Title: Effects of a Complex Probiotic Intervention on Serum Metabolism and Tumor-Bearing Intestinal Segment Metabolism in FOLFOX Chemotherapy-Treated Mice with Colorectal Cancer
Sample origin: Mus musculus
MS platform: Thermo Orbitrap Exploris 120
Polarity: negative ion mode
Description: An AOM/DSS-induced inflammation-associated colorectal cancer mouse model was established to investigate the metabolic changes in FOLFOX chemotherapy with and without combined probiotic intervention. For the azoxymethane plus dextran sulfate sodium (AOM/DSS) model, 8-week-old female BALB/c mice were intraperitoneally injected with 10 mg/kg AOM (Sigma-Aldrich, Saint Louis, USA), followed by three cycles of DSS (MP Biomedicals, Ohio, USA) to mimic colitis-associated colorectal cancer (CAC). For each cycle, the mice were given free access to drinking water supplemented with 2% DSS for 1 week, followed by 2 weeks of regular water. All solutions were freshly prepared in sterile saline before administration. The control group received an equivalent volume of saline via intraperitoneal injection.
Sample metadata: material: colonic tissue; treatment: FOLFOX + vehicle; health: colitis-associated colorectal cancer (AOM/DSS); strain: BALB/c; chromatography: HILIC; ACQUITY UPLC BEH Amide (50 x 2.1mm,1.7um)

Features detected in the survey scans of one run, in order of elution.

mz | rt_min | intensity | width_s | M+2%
210.999 | 1.04 | 1.2e5 | 11 | -
469.225 | 1.04 | 1.2e5 | 5 | -
135.920 | 1.05 | 6.9e5 | 4 | -
209.948 | 1.05 | 6.2e5 | 4 | -
121.943 | 1.05 | 6.2e5 | 4 | -
340.079 | 1.05 | 3.8e5 | 4 | 32
238.048 | 1.05 | 3.8e5 | 5 | -
154.036 | 1.05 | 3.7e5 | 11 | -
487.304 | 1.05 | 2.8e5 | 4 | -
137.917 | 1.05 | 2.3e5 | 4 | -
317.017 | 1.05 | 2.2e5 | 3 | -
180.016 | 1.05 | 1.6e5 | 13 | -
553.227 | 1.05 | 1.5e5 | 3 | -
240.045 | 1.05 | 1.5e5 | 3 | -
570.225 | 1.05 | 1.4e5 | 3 | -
192.958 | 1.05 | 1.3e5 | 3 | -
339.113 | 1.05 | 1.2e5 | 4 | -
236.092 | 1.06 | 8.3e5 | 4 | -
226.983 | 1.06 | 7.4e5 | 3 | -
409.090 | 1.06 | 5.3e5 | 3 | -
134.047 | 1.06 | 4.1e5 | 5 | -
361.200 | 1.06 | 3.8e5 | 5 | -
303.137 | 1.06 | 3.3e5 | 5 | -
843.548 | 1.06 | 3.3e5 | 8 | -
182.929 | 1.06 | 3.3e5 | 5 | -
259.022 | 1.06 | 3.2e5 | 4 | -
224.067 | 1.06 | 3.2e5 | 7 | -
245.006 | 1.06 | 2.6e5 | 5 | -
226.976 | 1.06 | 2.5e5 | 5 | -
321.094 | 1.06 | 2.3e5 | 4 | -
228.980 | 1.06 | 2.1e5 | 3 | -
357.996 | 1.06 | 1.9e5 | 3 | -
424.196 | 1.06 | 1.9e5 | 5 | -
168.857 | 1.06 | 1.8e5 | 3 | -
387.193 | 1.06 | 1.7e5 | 3 | -
182.949 | 1.06 | 1.7e5 | 3 | -
150.886 | 1.06 | 1.7e5 | 3 | -
171.888 | 1.06 | 1.7e5 | 3 | -
850.485 | 1.06 | 1.6e5 | 3 | -
137.891 | 1.06 | 1.6e5 | 6 | -
170.023 | 1.06 | 1.6e5 | 3 | -
261.053 | 1.06 | 1.5e5 | 3 | -
406.207 | 1.06 | 1.5e5 | 4 | -
152.883 | 1.06 | 1.4e5 | 3 | -
852.498 | 1.06 | 1.4e5 | 3 | -
441.239 | 1.06 | 1.4e5 | 3 | -
872.584 | 1.06 | 1.3e5 | 3 | -
166.860 | 1.06 | 1.3e5 | 3 | -
130.957 | 1.06 | 1.3e5 | 4 | -
794.543 | 1.07 | 1.2e6 | 9 | 42
820.559 | 1.07 | 1.0e6 | 7 | -
427.260 | 1.07 | 9.5e5 | 5 | 29
369.227 | 1.07 | 7.9e5 | 23 | -
844.559 | 1.07 | 7.3e5 | 13 | 53
818.542 | 1.07 | 6.3e5 | 13 | -
822.564 | 1.07 | 5.1e5 | 5 | 21
112.895 | 1.07 | 3.6e5 | 8 | -
314.064 | 1.07 | 3.5e5 | 4 | -
768.528 | 1.07 | 3.3e5 | 7 | 53
840.528 | 1.07 | 2.2e5 | 5 | -
126.987 | 1.07 | 2.2e5 | 8 | -
772.526 | 1.07 | 2.2e5 | 7 | -
411.087 | 1.07 | 1.9e5 | 3 | -
868.559 | 1.07 | 1.7e5 | 6 | -
866.462 | 1.07 | 1.6e5 | 3 | -
637.385 | 1.07 | 1.6e5 | 3 | -
258.054 | 1.07 | 1.5e5 | 9 | -
726.541 | 1.07 | 1.5e5 | 4 | -
182.003 | 1.07 | 1.3e5 | 16 | -
791.541 | 1.07 | 1.2e5 | 11 | -
816.529 | 1.08 | 8.6e5 | 13 | -
737.534 | 1.08 | 5.7e5 | 5 | 25
842.543 | 1.08 | 2.4e5 | 8 | -
116.003 | 1.08 | 1.6e5 | 4 | -
367.044 | 1.09 | 5.1e5 | 5 | -
146.866 | 1.09 | 2.2e5 | 5 | -
144.869 | 1.09 | 2.1e5 | 6 | -
303.082 | 1.09 | 1.4e5 | 5 | -
281.014 | 1.10 | 4.3e5 | 10 | -
110.024 | 1.10 | 2.8e5 | 11 | -
401.099 | 1.10 | 1.2e5 | 3 | -
200.056 | 1.12 | 9.9e5 | 10 | -
140.975 | 1.12 | 8.4e5 | 15 | -
195.975 | 1.12 | 7.9e5 | 7 | -
142.972 | 1.12 | 7.7e5 | 15 | -
197.972 | 1.12 | 3.6e5 | 7 | -
784.998 | 1.12 | 3.3e5 | 3 | -
874.671 | 1.12 | 3.2e5 | 9 | -
1048.019 | 1.12 | 3.1e5 | 5 | -
948.005 | 1.12 | 3.0e5 | 3 | -
208.995 | 1.12 | 2.6e5 | 14 | -
621.996 | 1.12 | 2.5e5 | 4 | 82
523.107 | 1.12 | 2.3e5 | 4 | -
1055.008 | 1.12 | 2.3e5 | 9 | -
871.343 | 1.12 | 2.2e5 | 13 | -
355.983 | 1.12 | 2.0e5 | 6 | -
677.663 | 1.12 | 1.9e5 | 7 | -
330.479 | 1.12 | 1.8e5 | 7 | -
123.949 | 1.12 | 1.7e5 | 7 | -
918.501 | 1.12 | 1.6e5 | 7 | -
1103.024 | 1.12 | 1.5e5 | 5 | -
597.492 | 1.12 | 1.5e5 | 4 | -
331.478 | 1.12 | 1.3e5 | 5 | -
357.980 | 1.12 | 1.2e5 | 7 | -
303.978 | 1.12 | 1.2e5 | 3 | -
1052.012 | 1.13 | 7.8e5 | 14 | 55
836.006 | 1.13 | 7.6e5 | 9 | 106
70.946 | 1.13 | 6.9e5 | 17 | -
193.978 | 1.13 | 6.0e5 | 6 | -
944.009 | 1.13 | 5.5e5 | 14 | 94
695.330 | 1.13 | 5.4e5 | 5 | -
1050.014 | 1.13 | 5.3e5 | 8 | -
838.669 | 1.13 | 4.9e5 | 7 | -
72.943 | 1.13 | 4.8e5 | 15 | -
693.999 | 1.13 | 4.3e5 | 9 | -
693.333 | 1.13 | 3.4e5 | 13 | -
874.004 | 1.13 | 3.1e5 | 7 | -
696.662 | 1.13 | 3.1e5 | 7 | -
89.969 | 1.13 | 2.9e5 | 7 | -
873.339 | 1.13 | 2.8e5 | 12 | -
802.669 | 1.13 | 2.7e5 | 9 | -
462.987 | 1.13 | 2.3e5 | 5 | -
328.482 | 1.13 | 2.3e5 | 6 | -
356.981 | 1.13 | 2.3e5 | 6 | -
329.482 | 1.13 | 2.3e5 | 5 | -
97.965 | 1.13 | 2.0e5 | 7 | -
834.009 | 1.13 | 1.9e5 | 12 | -
320.063 | 1.13 | 1.9e5 | 9 | -
464.984 | 1.13 | 1.9e5 | 6 | -
1051.515 | 1.13 | 1.8e5 | 13 | -
983.340 | 1.13 | 1.7e5 | 13 | -
870.677 | 1.13 | 1.7e5 | 5 | -
925.012 | 1.13 | 1.7e5 | 4 | -
658.663 | 1.13 | 1.6e5 | 5 | -
517.988 | 1.13 | 1.6e5 | 6 | -
834.674 | 1.13 | 1.6e5 | 8 | -
730.000 | 1.13 | 1.5e5 | 6 | -
596.493 | 1.13 | 1.5e5 | 3 | -
125.946 | 1.13 | 1.4e5 | 7 | -
803.997 | 1.13 | 1.3e5 | 5 | -
847.012 | 1.13 | 1.2e5 | 4 | -
279.021 | 1.14 | 8.4e5 | 8 | -
836.672 | 1.14 | 4.7e5 | 11 | -
980.011 | 1.14 | 3.6e5 | 14 | -
872.672 | 1.14 | 3.0e5 | 11 | -
783.004 | 1.14 | 2.4e5 | 13 | -
1048.686 | 1.14 | 2.4e5 | 10 | -
1014.014 | 1.14 | 2.1e5 | 13 | -
925.678 | 1.14 | 1.8e5 | 13 | -
766.000 | 1.14 | 1.8e5 | 3 | -
515.990 | 1.14 | 1.8e5 | 5 | -
731.998 | 1.14 | 1.8e5 | 13 | -
731.331 | 1.14 | 1.7e5 | 6 | -
928.338 | 1.14 | 1.6e5 | 5 | -
499.654 | 1.14 | 1.6e5 | 5 | -
301.981 | 1.14 | 1.6e5 | 6 | -
803.334 | 1.14 | 1.5e5 | 8 | -
284.087 | 1.14 | 1.4e5 | 8 | -
944.758 | 1.14 | 1.2e5 | 5 | -
695.996 | 1.15 | 5.1e5 | 6 | -
979.345 | 1.15 | 3.0e5 | 15 | -
872.008 | 1.15 | 2.8e5 | 14 | -
942.012 | 1.15 | 2.7e5 | 13 | -
144.969 | 1.15 | 2.4e5 | 15 | -
802.002 | 1.15 | 2.3e5 | 12 | -
926.340 | 1.15 | 2.3e5 | 11 | -
876.002 | 1.15 | 2.0e5 | 9 | -
692.667 | 1.15 | 2.0e5 | 13 | -
944.677 | 1.15 | 1.9e5 | 15 | -
1158.018 | 1.15 | 1.9e5 | 5 | -
676.998 | 1.15 | 1.7e5 | 13 | -
641.661 | 1.15 | 1.6e5 | 6 | -
659.994 | 1.15 | 1.5e5 | 9 | -
1052.347 | 1.15 | 1.4e5 | 13 | -
767.332 | 1.15 | 1.4e5 | 7 | -
729.333 | 1.15 | 1.4e5 | 3 | -
786.332 | 1.15 | 1.2e5 | 3 | -
891.506 | 1.15 | 1.2e5 | 5 | -
698.659 | 1.15 | 1.2e5 | 5 | -
784.334 | 1.16 | 2.5e5 | 14 | -
1016.677 | 1.16 | 2.4e5 | 14 | -
498.988 | 1.16 | 1.8e5 | 14 | -
1077.023 | 1.16 | 1.8e5 | 5 | -
659.329 | 1.16 | 1.6e5 | 5 | -
640.332 | 1.16 | 1.5e5 | 5 | -
1011.761 | 1.16 | 1.5e5 | 5 | -
786.998 | 1.16 | 1.4e5 | 8 | -
785.667 | 1.16 | 1.4e5 | 6 | -
463.986 | 1.16 | 1.3e5 | 6 | -
904.758 | 1.16 | 1.2e5 | 3 | -
765.336 | 1.16 | 1.2e5 | 5 | -
694.664 | 1.17 | 5.1e5 | 6 | -
944.509 | 1.17 | 3.9e5 | 5 | -
943.011 | 1.17 | 3.6e5 | 13 | -
1053.345 | 1.17 | 3.1e5 | 13 | -
1016.011 | 1.17 | 2.6e5 | 14 | 90
640.995 | 1.17 | 1.9e5 | 7 | -
945.258 | 1.17 | 1.9e5 | 12 | -
1106.016 | 1.17 | 1.8e5 | 13 | -
932.257 | 1.17 | 1.6e5 | 10 | -
